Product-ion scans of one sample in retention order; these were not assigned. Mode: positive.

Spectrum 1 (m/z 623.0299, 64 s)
108.044 36
245.937 45
266.927 31
355.089 32
358.856 31
366.895 39
386.959 57
389.293 28
402.867 38
409.960 50
412.076 33
414.987 31
418.892 40
427.031 36
439.974 41
444.786 49
447.823 38
450.869 29
455.991 67
460.711 33
474.887 35
475.940 48
517.213 44
520.954 32
540.005 67
540.999 28
558.017 32
623.027 100

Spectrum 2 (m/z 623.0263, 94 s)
135.005 33
205.982 58
247.017 33
269.930 33
344.080 38
349.953 41
372.978 66
374.343 39
378.040 46
393.963 56
408.091 54
413.257 46
415.963 29
440.858 41
443.906 29
455.970 39
456.781 32
462.834 37
476.925 31
477.990 100
478.068 46
478.985 54
479.991 36
539.978 46
540.021 79
541.910 41
557.998 50
623.025 70

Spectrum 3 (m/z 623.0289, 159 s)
156.042 50
157.084 50
166.913 87
353.966 48
360.028 66
362.151 42
367.032 61
371.966 50
380.057 74
387.941 71
391.851 40
394.954 42
400.858 56
408.484 60
413.235 66
416.957 56
434.777 59
444.833 50
449.882 61
450.190 46
458.985 84
477.985 66
479.960 62
540.002 100
541.041 61
558.022 65
585.889 45
623.028 95

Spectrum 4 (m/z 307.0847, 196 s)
95.063 8
96.067 16
107.062 8
108.046 8
120.044 12
123.079 16
136.040 9
167.198 9
182.062 36
184.005 8
186.033 14
194.072 10
198.087 8
198.169 10
204.044 16
209.924 8
210.004 8
210.054 45
210.092 34
211.031 8
213.111 15
238.084 100
239.086 8
241.105 20
243.115 9
246.078 8
282.078 21
282.120 8

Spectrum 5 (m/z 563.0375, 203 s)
95.927 3
109.044 3
131.005 4
156.009 8
173.087 4
186.044 3
225.109 4
248.836 3
271.030 12
272.031 3
279.096 3
293.012 100
293.202 3
294.016 16
295.011 20
295.146 3
311.024 3
326.990 3
327.996 5
333.175 3
336.934 3
344.997 7
348.983 3
363.010 9
364.005 3
424.501 2
455.996 3
519.889 3

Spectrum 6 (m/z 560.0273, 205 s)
120.069 4
136.012 4
156.011 11
161.091 4
247.818 3
271.033 6
272.024 3
273.021 3
292.838 3
293.013 100
293.069 7
293.141 5
294.014 10
295.777 4
308.015 4
311.020 10
312.026 3
327.004 3
334.039 3
344.994 3
345.083 4
407.420 5
437.492 4
459.070 3
472.062 4
494.899 3
537.062 4
557.965 3

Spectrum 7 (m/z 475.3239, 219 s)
130.895 9
135.003 11
149.020 10
152.055 12
164.997 10
219.021 9
225.944 11
229.045 15
269.986 10
274.894 11
282.999 10
292.923 10
313.211 8
318.162 11
322.960 9
328.208 11
331.215 12
343.958 9
348.931 9
359.240 9
369.917 10
376.986 12
414.991 10
415.258 9
428.866 11
429.290 11
468.953 9
475.326 100

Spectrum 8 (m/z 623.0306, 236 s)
179.876 73
182.147 64
226.974 79
289.910 71
289.950 75
293.216 64
294.869 81
311.945 99
335.072 57
382.977 70
393.072 65
393.983 66
396.769 78
398.918 82
414.975 61
424.882 65
440.775 65
442.007 82
442.726 82
444.916 79
474.783 69
476.010 79
477.998 100
492.894 64
496.245 66
499.861 73
560.015 66
602.012 57

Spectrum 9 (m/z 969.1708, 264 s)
310.248 10
311.079 31
333.065 58
336.288 10
355.045 22
356.057 14
367.055 10
385.043 14
461.194 11
513.072 11
513.590 13
523.062 18
539.262 10
609.003 10
629.871 18
656.637 11
659.106 100
660.101 34
661.108 38
661.155 14
677.130 12
683.071 13
683.477 10
688.109 10
697.072 13
704.028 13
823.044 12
901.037 12

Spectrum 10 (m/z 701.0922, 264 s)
63.926 5
86.097 5
246.106 4
311.075 7
333.059 51
334.063 10
335.067 7
349.024 5
355.044 100
356.052 18
357.057 12
385.046 10
385.112 5
387.051 5
388.055 5
391.025 4
443.454 5
450.325 5
504.583 6
525.999 5
595.625 5
597.553 5
636.033 6
648.877 6
659.105 7
660.101 5
678.062 5
678.978 5

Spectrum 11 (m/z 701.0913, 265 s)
85.946 8
142.075 8
185.776 8
295.173 9
299.017 8
307.028 9
311.082 8
332.080 8
333.059 45
334.094 10
337.967 8
354.867 8
355.043 100
356.048 17
357.041 15
367.030 10
386.118 9
388.223 8
389.032 10
405.208 8
433.311 8
444.023 9
447.011 8
465.012 12
524.568 8
610.278 8
659.099 8
665.089 8

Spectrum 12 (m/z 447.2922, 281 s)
112.992 13
139.009 10
162.046 8
171.006 10
176.041 7
178.893 7
196.978 9
198.984 8
212.875 10
228.990 8
232.036 11
251.903 6
253.071 10
254.839 8
260.022 7
261.100 7
270.859 8
275.897 11
295.193 8
311.191 8
330.875 9
338.841 12
340.024 8
341.231 11
342.238 9
357.964 10
386.822 8
447.291 100

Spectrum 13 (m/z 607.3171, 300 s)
74.006 4
105.072 5
117.066 9
129.071 5
155.085 4
178.142 4
191.084 7
193.100 4
205.099 4
233.132 13
234.132 7
235.025 5
278.068 5
278.145 4
278.190 100
279.193 31
284.100 4
303.908 4
326.992 4
353.128 4
387.065 5
434.238 4
443.963 4
445.978 4
465.473 5
489.136 4
536.150 5
605.368 4

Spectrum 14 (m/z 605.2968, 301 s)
84.078 8
91.054 15
117.068 8
175.069 6
179.071 6
193.100 7
195.094 6
204.092 6
227.117 8
232.033 7
233.132 22
234.133 9
245.177 10
278.190 100
279.194 11
292.980 6
298.954 7
299.973 8
316.919 9
351.032 6
386.900 9
401.033 6
439.011 8
480.661 6
488.024 6
504.337 6
509.165 7
516.444 6

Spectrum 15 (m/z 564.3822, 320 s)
140.064 17
148.008 26
170.935 22
177.050 19
204.922 23
290.221 19
305.925 24
317.932 17
323.961 17
332.903 25
338.669 16
340.923 21
364.956 25
375.054 18
379.158 22
382.871 20
393.016 17
405.296 17
405.372 24
418.159 21
432.136 24
442.969 18
445.004 17
469.168 19
477.811 26
488.864 28
489.193 17
564.377 100

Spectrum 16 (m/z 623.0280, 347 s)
100.950 80
112.014 59
122.939 93
224.932 88
233.091 80
309.951 53
356.904 73
357.904 54
398.224 59
400.791 55
409.043 70
422.982 69
424.026 76
460.933 59
472.978 96
480.875 53
502.723 59
522.880 59
526.961 68
533.911 57
536.961 81
541.142 70
558.045 57
581.015 82
583.923 62
619.394 55
619.431 80
621.415 100

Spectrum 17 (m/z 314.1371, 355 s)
69.887 2
91.055 3
105.003 2
124.097 2
128.063 2
132.099 2
140.017 2
169.092 2
170.855 3
172.128 2
174.074 2
182.096 3
184.112 29
185.115 3
186.063 3
186.085 2
200.106 3
212.107 31
213.108 6
214.089 3
240.097 5
266.080 2
267.964 4
268.096 100
268.160 3
269.101 14
270.095 5
286.102 4

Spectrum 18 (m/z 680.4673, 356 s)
128.994 19
213.168 21
256.992 29
276.033 19
336.119 32
337.120 34
360.981 26
367.771 23
369.107 26
377.032 19
390.117 23
408.058 21
411.806 19
416.101 27
422.880 19
464.187 20
465.172 29
505.682 22
509.915 22
512.607 24
580.761 22
598.058 31
603.003 25
606.292 27
634.985 22
637.055 27
677.487 22
680.462 100

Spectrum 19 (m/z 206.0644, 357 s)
82.982 59
98.975 41
116.002 33
116.995 43
120.082 39
123.098 37
129.856 63
147.044 54
163.070 51
167.072 53
184.037 25
184.113 100
185.112 43
196.100 45

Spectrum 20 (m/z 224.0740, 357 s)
73.007 20
83.035 20
84.914 21
84.998 26
86.013 17
97.990 17
98.975 16
99.990 17
113.961 28
115.036 17
116.006 21
128.002 17
128.059 14
131.975 15
134.013 19
146.062 18
148.962 15
158.097 18
169.092 14
179.063 18
184.110 89
185.112 13
186.997 16
194.101 16
198.079 17
207.064 16
212.105 100
217.104 16

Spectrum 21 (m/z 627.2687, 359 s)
213.118 6
236.169 7
258.080 5
267.707 7
268.096 100
269.094 27
286.109 14
313.130 19
314.139 50
315.146 5
317.160 5
317.266 8
328.106 10
336.122 16
342.114 7
354.100 6
370.085 7
372.100 6
406.081 8
406.983 6
414.723 7
416.077 7
445.953 5
502.174 5
520.963 7
545.066 5
572.070 6
625.333 6

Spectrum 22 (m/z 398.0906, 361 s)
84.965 4
212.106 8
240.070 6
240.101 4
258.077 24
268.096 100
269.098 6
276.092 9
277.095 6
278.098 5
280.065 5
286.107 7
294.098 10
297.027 4
298.074 16
314.091 4
314.140 6
316.083 18
328.094 8
334.097 11
336.117 15
337.122 10
338.123 9
346.100 4
370.057 6
370.095 6
388.067 7
398.095 10

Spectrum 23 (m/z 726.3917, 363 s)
284.161 9
294.767 10
295.279 9
306.075 13
336.121 100
337.122 24
337.184 8
339.134 8
372.092 9
399.224 9
433.088 13
445.084 9
452.361 8
470.121 8
515.258 9
518.965 7
535.102 10
539.484 11
540.851 8
544.992 10
548.102 8
565.967 8
572.004 9
600.969 9
608.846 10
609.263 8
616.872 11
685.037 8

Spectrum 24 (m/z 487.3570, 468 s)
67.089 8
127.944 15
164.938 8
184.969 11
229.960 8
234.882 12
252.819 17
355.081 10
371.153 12
378.814 8
382.125 6
386.830 13
417.014 8
431.323 8
437.193 9
443.111 9
459.317 12
487.358 100

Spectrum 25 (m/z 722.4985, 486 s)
95.086 13
162.048 12
172.115 14
198.992 14
208.147 13
241.052 14
305.925 14
343.125 14
373.216 13
381.142 14
419.062 14
475.220 14
497.255 14
543.026 13
577.513 15
578.182 12
578.507 17
580.512 13
605.534 13
607.382 23
608.377 19
664.459 21
667.619 18
685.431 100
685.534 17
686.433 14
687.656 14
719.441 14

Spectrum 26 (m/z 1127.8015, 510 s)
227.849 3
270.042 4
318.993 4
321.234 4
349.280 5
360.047 5
381.663 5
384.457 5
415.234 4
432.339 3
460.993 3
463.280 5
464.179 4
465.139 3
465.355 100
466.356 48
467.352 12
468.325 3
468.357 4
468.468 5
685.255 3
685.447 3
686.406 3
810.245 3
862.055 4
920.764 4
985.897 4
1113.732 3

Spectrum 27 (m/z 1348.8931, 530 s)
140.066 16
176.068 14
267.886 22
358.766 11
455.716 15
457.109 16
505.092 15
600.901 13
641.640 17
647.980 19
658.064 12
663.199 12
663.455 11
664.448 12
664.482 15
667.959 12
683.108 14
685.433 100
686.435 77
687.609 12
690.046 11
703.426 16
1017.670 11
1140.863 13
1155.115 16
1162.946 15
1328.722 14
1348.900 12

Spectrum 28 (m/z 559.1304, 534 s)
110.853 12
122.068 19
129.055 13
162.904 11
203.124 16
223.070 33
225.058 14
253.176 14
268.098 12
269.862 11
297.154 11
299.059 15
300.098 16
303.302 18
311.296 14
355.059 18
357.077 24
374.100 18
393.821 12
397.308 15
437.226 12
444.317 13
471.373 11
482.367 17
505.365 12
547.338 12
557.482 12
559.131 100

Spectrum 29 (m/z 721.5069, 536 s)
89.057 14
96.919 11
179.127 12
265.251 16
286.821 15
308.297 14
309.291 19
331.266 12
341.301 12
372.971 14
386.783 12
437.995 14
476.187 13
495.266 39
551.321 35
551.506 14
552.340 15
552.490 12
567.013 11
577.518 22
578.531 19
579.552 16
580.539 18
607.387 45
608.398 20
663.446 48
685.436 100
685.579 16

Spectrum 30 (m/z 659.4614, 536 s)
115.075 10
117.089 15
139.134 9
175.131 8
233.173 7
244.167 9
291.218 10
314.969 9
327.031 7
386.212 7
389.246 9
401.320 7
417.266 8
452.856 10
458.057 8
489.704 9
495.271 35
495.333 7
549.508 8
551.325 100
552.326 13
555.545 7
592.302 10
606.528 8
607.389 94
607.497 7
608.391 30
657.526 8

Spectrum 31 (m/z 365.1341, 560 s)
80.951 64
95.090 100
136.081 47
144.147 33
183.184 52
184.170 51
184.886 28
261.226 25
272.130 30
329.167 52
363.193 34

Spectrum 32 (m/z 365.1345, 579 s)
105.072 75
140.959 63
149.033 49
167.113 56
184.178 100
184.884 88
193.152 75
218.965 34
276.284 35
324.323 94
349.317 88
362.280 53
363.207 88

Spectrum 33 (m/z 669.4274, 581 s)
87.044 32
171.104 15
200.123 24
203.130 47
221.144 15
227.128 21
229.142 27
233.184 25
255.167 14
258.153 15
258.809 15
261.166 20
273.186 18
279.179 17
319.202 40
359.202 17
373.105 16
389.250 14
397.218 42
415.228 16
429.175 16
483.355 21
487.314 15
552.337 16
610.397 19
666.463 27
667.581 23
669.428 100

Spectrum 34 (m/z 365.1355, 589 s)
95.084 68
132.103 100
168.076 82
182.189 92
183.180 61
196.870 49
324.321 58
363.139 72

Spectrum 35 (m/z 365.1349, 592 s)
76.059 61
123.115 65
151.110 80
166.151 65
183.181 100
184.894 73
208.113 56
267.288 71
305.821 54
347.136 30
351.233 44
363.169 52

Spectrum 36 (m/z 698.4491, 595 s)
87.044 18
101.093 6
113.058 6
139.073 6
145.088 7
146.090 7
200.122 19
201.124 6
203.128 20
204.129 6
215.147 7
229.138 15
229.183 7
244.167 6
258.163 6
260.953 6
261.169 10
309.129 5
319.210 16
330.250 6
345.726 6
429.426 7
489.264 6
695.508 6
695.969 9
696.465 9
696.539 6
698.449 100

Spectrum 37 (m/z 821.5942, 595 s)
85.101 16
87.054 11
127.147 19
133.090 16
149.134 11
163.095 12
185.110 12
187.103 12
190.904 11
221.153 15
280.160 12
291.217 12
318.127 12
342.764 11
371.153 13
371.831 11
400.731 15
414.667 13
430.931 11
436.993 11
477.285 14
539.026 11
542.859 13
550.198 14
651.408 15
817.566 12
818.638 12
821.599 100

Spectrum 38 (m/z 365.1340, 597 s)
128.149 68
141.127 41
183.186 100
324.323 33
349.325 28
363.381 41

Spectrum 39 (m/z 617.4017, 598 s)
98.917 16
157.127 18
177.129 20
185.110 16
186.117 17
189.118 17
215.165 15
227.126 17
247.977 17
277.004 16
281.174 42
281.219 17
284.814 20
343.085 16
355.085 16
371.238 16
389.195 16
448.340 16
465.099 20
560.546 15
562.949 15
578.975 17
594.907 20
614.327 19
615.463 20
615.520 16
615.587 24
617.404 100

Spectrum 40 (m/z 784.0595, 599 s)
117.089 48
124.087 43
157.103 31
175.131 47
186.123 100
203.132 40
233.171 71
234.178 28
244.162 37
248.156 28
262.197 32
273.180 56
291.213 29
291.716 29
292.225 28
302.206 34
302.710 28
311.210 39
345.220 29
365.005 28
510.328 30
563.383 56
598.457 36
607.392 33
663.447 81
664.454 34
781.574 33
784.071 39

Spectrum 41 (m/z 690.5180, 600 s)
104.125 14
109.100 14
165.165 14
190.904 18
203.130 14
213.176 13
248.857 14
264.241 16
275.056 13
283.256 17
310.227 15
353.266 14
371.164 14
471.176 14
505.328 19
538.989 15
551.495 14
552.506 19
563.137 13
604.135 13
607.394 14
625.860 14
650.441 15
686.448 39
687.130 15
687.445 100
688.443 31
690.521 54

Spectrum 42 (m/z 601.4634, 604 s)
163.049 8
177.050 5
178.120 6
179.002 6
184.889 5
239.176 8
240.185 5
265.170 6
269.154 7
282.274 6
292.240 5
311.289 5
323.185 6
347.232 5
377.017 5
379.003 5
395.001 6
451.811 6
456.344 5
483.389 7
495.218 6
564.370 6
596.673 6
598.457 7
599.469 5
599.526 8
599.576 6
601.463 100

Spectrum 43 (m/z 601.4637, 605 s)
115.083 9
133.090 7
161.081 8
183.017 6
184.883 8
242.854 9
246.121 8
260.959 8
283.263 9
297.191 7
312.293 7
326.302 8
371.167 9
394.073 6
396.231 8
413.300 8
425.324 8
433.381 10
437.259 9
513.427 7
518.059 8
539.446 10
562.737 6
595.067 8
595.261 9
598.394 15
598.919 10
601.464 100

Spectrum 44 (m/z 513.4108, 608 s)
80.965 5
99.115 5
125.062 4
153.130 5
184.893 5
185.191 5
197.082 4
217.124 5
228.231 4
240.235 4
251.196 4
256.263 11
257.276 4
262.094 5
283.166 4
284.254 5
285.261 4
286.811 4
399.955 4
405.921 5
421.043 4
426.799 5
435.677 4
458.355 4
481.363 5
484.754 6
504.266 4
513.411 100

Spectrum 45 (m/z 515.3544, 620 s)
97.103 15
162.915 13
172.112 12
177.069 12
190.896 11
216.937 12
243.844 12
249.128 14
261.161 15
291.055 15
323.947 10
327.132 12
328.997 11
335.112 13
369.787 11
371.165 12
376.993 12
382.144 14
429.319 11
430.291 11
433.001 15
459.389 11
511.520 11
512.498 17
512.657 13
513.412 93
513.518 12
515.355 100

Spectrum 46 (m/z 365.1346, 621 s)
81.073 100
133.099 66
162.994 67
183.178 51
190.065 92
198.995 91
208.139 63
259.971 78
280.150 38
324.334 58
349.322 59

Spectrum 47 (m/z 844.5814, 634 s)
108.089 14
117.091 48
159.139 15
173.154 14
175.132 25
185.131 31
186.126 40
200.128 18
215.143 32
215.172 17
228.233 16
233.175 17
234.224 21
243.177 17
244.161 16
245.168 18
258.166 14
273.184 30
331.722 14
336.930 15
342.753 15
474.315 18
504.333 14
547.799 15
815.589 15
842.083 23
842.595 26
844.570 100

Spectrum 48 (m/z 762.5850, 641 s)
107.967 7
115.074 6
117.090 7
133.106 7
141.087 6
153.106 6
157.103 8
167.975 6
215.163 8
229.138 7
244.185 7
284.113 7
308.186 7
309.146 6
364.214 7
380.258 6
380.976 6
425.377 6
495.342 6
505.338 8
550.438 7
596.212 6
606.478 8
650.458 13
652.471 8
677.447 6
723.475 6
762.583 100

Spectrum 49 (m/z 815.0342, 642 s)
87.043 54
107.962 23
145.085 20
175.132 18
200.124 33
204.126 17
205.138 17
207.130 18
216.919 17
229.138 32
229.177 18
233.174 34
242.291 17
244.164 18
258.163 27
287.184 19
287.687 25
305.240 17
317.206 16
325.215 24
354.235 17
452.800 16
470.211 17
482.463 18
506.375 17
812.055 17
812.561 22
815.032 100

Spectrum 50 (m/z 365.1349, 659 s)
158.025 85
158.963 59
183.188 100
184.178 71
202.859 78
212.167 76
221.112 76
289.142 69
298.307 83
317.153 83
329.286 68
331.758 98
337.175 76
347.170 97
349.321 58
363.321 59

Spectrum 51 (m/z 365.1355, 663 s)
82.947 55
100.079 69
100.111 56
105.033 41
168.055 36
175.011 73
183.192 41
184.885 73
202.047 49
213.008 69
226.955 100
231.095 60
247.111 78
279.116 66
281.079 40
342.849 52
347.158 55
349.314 48
363.150 50
363.196 56

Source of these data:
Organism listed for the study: Homo sapiens
Instrument: maXis
Study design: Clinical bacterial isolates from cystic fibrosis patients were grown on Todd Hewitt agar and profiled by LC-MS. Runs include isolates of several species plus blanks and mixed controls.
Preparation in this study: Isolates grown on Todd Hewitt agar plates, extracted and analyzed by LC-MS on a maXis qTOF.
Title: CF Strains Todd Hewitt Agar
MassIVE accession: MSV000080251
